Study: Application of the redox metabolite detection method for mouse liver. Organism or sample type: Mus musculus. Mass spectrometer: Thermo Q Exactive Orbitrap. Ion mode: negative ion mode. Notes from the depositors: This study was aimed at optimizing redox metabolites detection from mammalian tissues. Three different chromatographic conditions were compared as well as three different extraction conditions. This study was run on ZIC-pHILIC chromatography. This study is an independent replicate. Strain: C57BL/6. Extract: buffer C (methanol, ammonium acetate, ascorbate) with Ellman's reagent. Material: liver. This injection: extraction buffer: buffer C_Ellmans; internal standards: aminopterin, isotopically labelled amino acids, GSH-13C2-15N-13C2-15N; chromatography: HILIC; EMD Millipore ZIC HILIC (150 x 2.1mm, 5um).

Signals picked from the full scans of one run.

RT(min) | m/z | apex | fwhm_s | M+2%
2.01 | 599.321 | 8.8e5 | 14 | 7
2.04 | 480.310 | 9.3e5 | 16 | 5
2.04 | 619.292 | 8.4e5 | 13 | -
2.04 | 258.008 | 7.9e5 | 7 | 5
2.06 | 91.022 | 8.5e5 | 18 | -
2.11 | 498.290 | 3.2e6 | 10 | 3
2.11 | 584.358 | 3.1e6 | 16 | 6
2.11 | 321.044 | 2.7e6 | 9 | 4
2.11 | 452.279 | 1.7e6 | 15 | 4
2.11 | 580.327 | 1.6e6 | 15 | -
2.11 | 582.343 | 1.2e6 | 15 | -
2.11 | 157.123 | 1.0e6 | 179 | -
2.11 | 201.023 | 9.4e5 | 10 | -
2.11 | 230.997 | 9.1e5 | 8 | 4
2.13 | 556.327 | 8.6e6 | 16 | -
2.13 | 409.237 | 1.8e6 | 16 | 3
2.14 | 171.139 | 3.1e6 | 12 | -
2.14 | 143.108 | 1.1e6 | 84 | -
2.21 | 143.108 | 1.1e6 | 39 | -
2.21 | 512.269 | 1.1e6 | 16 | -
2.26 | 91.022 | 8.9e5 | 21 | -
2.28 | 514.284 | 7.8e6 | 11 | 3
2.33 | 398.102 | 9.1e5 | 9 | 35
2.43 | 155.986 | 6.3e6 | 7 | 33
2.43 | 172.098 | 2.8e6 | 6 | -
2.43 | 199.976 | 1.1e6 | 7 | 32
2.43 | 125.988 | 8.1e5 | 7 | -
2.45 | 414.097 | 4.1e6 | 4 | 29
2.45 | 309.102 | 3.4e6 | 5 | 4
2.46 | 254.698 | 1.4e6 | 7 | -
2.46 | 115.076 | 8.9e5 | 12 | -
2.51 | 91.022 | 8.9e5 | 6 | -
2.76 | 91.022 | 9.5e5 | 10 | -
2.81 | 170.002 | 9.9e5 | 13 | 34
2.98 | 143.108 | 7.5e5 | 12 | -
3.06 | 178.992 | 1.6e7 | 75 | 4
3.06 | 148.994 | 8.9e6 | 79 | 5
3.06 | 222.982 | 3.8e6 | 53 | 5
3.06 | 120.999 | 2.9e6 | 67 | -
3.06 | 446.972 | 2.3e6 | 47 | -
3.23 | 121.041 | 3.0e6 | 13 | -
3.26 | 365.975 | 1.6e6 | 16 | 2
3.26 | 414.097 | 1.2e6 | 25 | 29
3.26 | 319.970 | 1.0e6 | 16 | 11
3.26 | 110.991 | 7.0e5 | 6 | -
3.28 | 410.961 | 3.3e6 | 18 | 9
3.28 | 94.981 | 2.8e6 | 124 | -
3.28 | 91.022 | 9.0e5 | 6 | -
3.31 | 144.067 | 1.7e6 | 16 | -
3.31 | 126.968 | 9.1e5 | 4 | -
3.31 | 122.991 | 9.0e5 | 7 | -
3.36 | 134.047 | 1.3e6 | 16 | -
3.38 | 122.991 | 1.5e6 | 4 | -
3.41 | 426.938 | 3.5e7 | 15 | 13
3.41 | 126.968 | 1.5e6 | 6 | 9
3.41 | 292.965 | 1.4e6 | 16 | 12
3.41 | 138.986 | 1.3e6 | 4 | -
3.43 | 338.958 | 8.7e5 | 15 | 17
3.46 | 184.961 | 1.1e7 | 19 | 9
3.46 | 154.963 | 4.0e6 | 21 | 2
3.46 | 110.991 | 2.4e6 | 10 | -
3.46 | 124.994 | 6.6e5 | 12 | -
3.48 | 228.951 | 2.4e6 | 11 | -
3.50 | 135.971 | 8.2e5 | 19 | -
3.53 | 153.992 | 1.2e6 | 9 | -
3.55 | 138.020 | 2.0e6 | 7 | -
3.55 | 143.108 | 8.4e5 | 25 | -
3.63 | 153.993 | 2.8e6 | 6 | -
3.65 | 394.944 | 1.8e6 | 10 | -
3.72 | 122.991 | 1.8e7 | 9 | -
3.72 | 153.992 | 4.2e6 | 6 | -
3.75 | 110.991 | 1.7e7 | 10 | -
3.75 | 155.993 | 3.3e6 | 12 | -
3.75 | 394.931 | 1.3e6 | 13 | -
3.75 | 257.955 | 1.0e6 | 3 | -
3.75 | 258.012 | 6.8e5 | 4 | -
3.77 | 258.008 | 1.9e6 | 16 | -
3.77 | 416.948 | 1.1e6 | 10 | -
3.77 | 168.046 | 1.0e6 | 9 | -
3.77 | 184.023 | 8.1e5 | 12 | -
3.77 | 154.997 | 7.6e5 | 7 | -
3.77 | 235.977 | 7.1e5 | 6 | -
3.80 | 258.091 | 1.2e6 | 10 | -
3.80 | 262.989 | 1.1e6 | 9 | -
3.80 | 188.984 | 1.0e6 | 7 | -
3.80 | 258.020 | 8.5e5 | 3 | -
3.80 | 258.024 | 8.2e5 | 7 | -
3.80 | 395.995 | 7.7e5 | 3 | -
3.80 | 233.977 | 6.7e5 | 7 | -
3.82 | 257.940 | 7.3e5 | 9 | -
3.82 | 228.996 | 9.9e5 | 4 | -
3.82 | 215.987 | 7.0e5 | 10 | -
3.85 | 276.988 | 4.1e6 | 19 | -
3.85 | 193.008 | 3.8e6 | 107 | -
3.85 | 171.988 | 3.6e6 | 28 | -
3.85 | 301.012 | 1.7e6 | 10 | -
3.85 | 259.963 | 1.5e6 | 8 | -
3.85 | 812.924 | 1.3e6 | 53 | -
3.85 | 305.979 | 1.0e6 | 12 | -
3.85 | 283.264 | 6.6e5 | 4 | -
3.87 | 792.940 | 1.8e7 | 26 | -
3.87 | 170.995 | 5.3e6 | 26 | -
3.87 | 257.959 | 2.9e6 | 17 | -
3.87 | 87.885 | 2.2e6 | 25 | -
3.87 | 87.883 | 2.0e6 | 25 | -
3.87 | 134.007 | 1.9e6 | 21 | -
3.87 | 256.974 | 1.9e6 | 9 | -
3.87 | 138.992 | 1.7e6 | 6 | -
3.87 | 241.974 | 1.2e6 | 13 | -
3.87 | 87.996 | 9.2e5 | 21 | -
3.87 | 260.969 | 8.5e5 | 10 | -
3.87 | 87.995 | 7.0e5 | 26 | -
3.89 | 261.510 | 7.1e5 | 28 | -
3.90 | 394.966 | 1.1e9 | 28 | 8
3.90 | 306.985 | 1.4e8 | 27 | -
3.90 | 794.940 | 2.2e6 | 25 | -
3.90 | 229.959 | 2.1e6 | 19 | -
3.90 | 98.743 | 1.8e6 | 31 | -
3.90 | 197.481 | 1.6e6 | 21 | -
3.90 | 214.995 | 1.2e6 | 26 | -
3.90 | 353.975 | 9.5e5 | 6 | -
3.90 | 350.964 | 8.1e5 | 4 | -
3.92 | 110.991 | 2.7e7 | 13 | -
3.92 | 260.980 | 2.3e7 | 25 | -
3.92 | 257.967 | 1.4e7 | 22 | -
3.92 | 257.970 | 9.7e6 | 16 | -
3.92 | 153.993 | 8.4e6 | 13 | -
3.92 | 230.981 | 5.3e6 | 22 | -
3.92 | 245.982 | 3.9e6 | 22 | -
3.92 | 276.982 | 3.2e6 | 13 | -
3.92 | 305.971 | 2.9e6 | 25 | -
3.92 | 159.985 | 1.7e6 | 16 | -
3.92 | 205.974 | 1.3e6 | 22 | -
3.92 | 202.014 | 8.3e5 | 7 | -
3.94 | 394.938 | 5.6e6 | 29 | -
3.94 | 259.984 | 1.7e8 | 26 | 8
3.94 | 169.992 | 8.3e7 | 28 | -
3.94 | 273.976 | 3.8e7 | 26 | 9
3.94 | 307.989 | 1.9e7 | 26 | 11
3.94 | 196.979 | 1.7e7 | 26 | -
3.94 | 308.981 | 1.3e7 | 23 | -
3.94 | 138.020 | 1.3e7 | 26 | -
3.94 | 227.005 | 1.2e7 | 25 | -
3.94 | 242.982 | 1.1e7 | 24 | -
3.94 | 351.979 | 8.5e6 | 25 | -
3.94 | 107.991 | 7.6e6 | 26 | -
3.94 | 155.000 | 7.0e6 | 28 | -
3.94 | 233.982 | 6.4e6 | 25 | -
3.94 | 244.973 | 4.6e6 | 25 | -
3.94 | 201.002 | 2.4e6 | 26 | -
3.94 | 106.996 | 2.3e6 | 25 | -
3.94 | 124.987 | 1.7e6 | 22 | -
3.94 | 321.985 | 1.7e6 | 19 | -
3.94 | 94.996 | 1.2e6 | 19 | -
3.94 | 262.977 | 1.0e6 | 10 | -
3.94 | 78.906 | 7.6e5 | 25 | -
3.96 | 258.985 | 2.6e8 | 26 | -
3.96 | 259.977 | 1.6e8 | 26 | -
3.96 | 261.518 | 9.6e5 | 26 | -
3.97 | 790.942 | 7.8e7 | 26 | -
3.97 | 275.979 | 3.9e7 | 26 | -
3.97 | 303.975 | 3.0e7 | 26 | -
3.97 | 200.018 | 1.6e7 | 26 | -
3.97 | 172.023 | 5.7e6 | 26 | -
3.97 | 793.942 | 5.6e6 | 25 | -
3.97 | 217.987 | 4.3e6 | 23 | -
3.97 | 135.986 | 3.3e6 | 26 | -
3.97 | 261.973 | 2.9e6 | 14 | -
3.97 | 168.984 | 2.6e6 | 25 | -
3.97 | 225.997 | 1.9e6 | 23 | -
3.97 | 164.989 | 1.9e6 | 23 | -
3.97 | 212.984 | 1.6e6 | 12 | -
3.97 | 123.986 | 1.6e6 | 26 | -
3.97 | 184.023 | 1.5e6 | 16 | -
3.97 | 229.016 | 1.4e6 | 11 | -
3.97 | 112.987 | 1.4e6 | 16 | -
3.97 | 140.051 | 7.3e5 | 6 | -
3.99 | 257.982 | 2.0e9 | 26 | -
3.99 | 138.986 | 2.6e8 | 26 | 4
3.99 | 229.987 | 2.0e8 | 26 | 9
3.99 | 152.989 | 1.4e8 | 28 | -
3.99 | 197.987 | 7.8e7 | 28 | 5
3.99 | 350.976 | 5.9e7 | 25 | -
3.99 | 122.991 | 3.2e7 | 18 | 17
3.99 | 232.974 | 1.4e7 | 23 | 10
3.99 | 213.992 | 8.6e6 | 26 | -
3.99 | 154.985 | 6.5e6 | 25 | -
3.99 | 277.976 | 4.3e6 | 25 | -
3.99 | 171.015 | 3.8e6 | 26 | -
3.99 | 201.992 | 3.0e6 | 21 | -
3.99 | 162.002 | 2.6e6 | 25 | -
3.99 | 139.985 | 2.3e6 | 21 | -
3.99 | 398.956 | 2.0e6 | 18 | -
3.99 | 177.979 | 1.9e6 | 25 | -
3.99 | 185.969 | 1.9e6 | 31 | -
3.99 | 174.002 | 1.8e6 | 23 | -
3.99 | 277.995 | 1.8e6 | 17 | -
3.99 | 243.985 | 1.7e6 | 9 | -
3.99 | 111.994 | 1.7e6 | 28 | -
3.99 | 173.007 | 1.2e6 | 16 | -
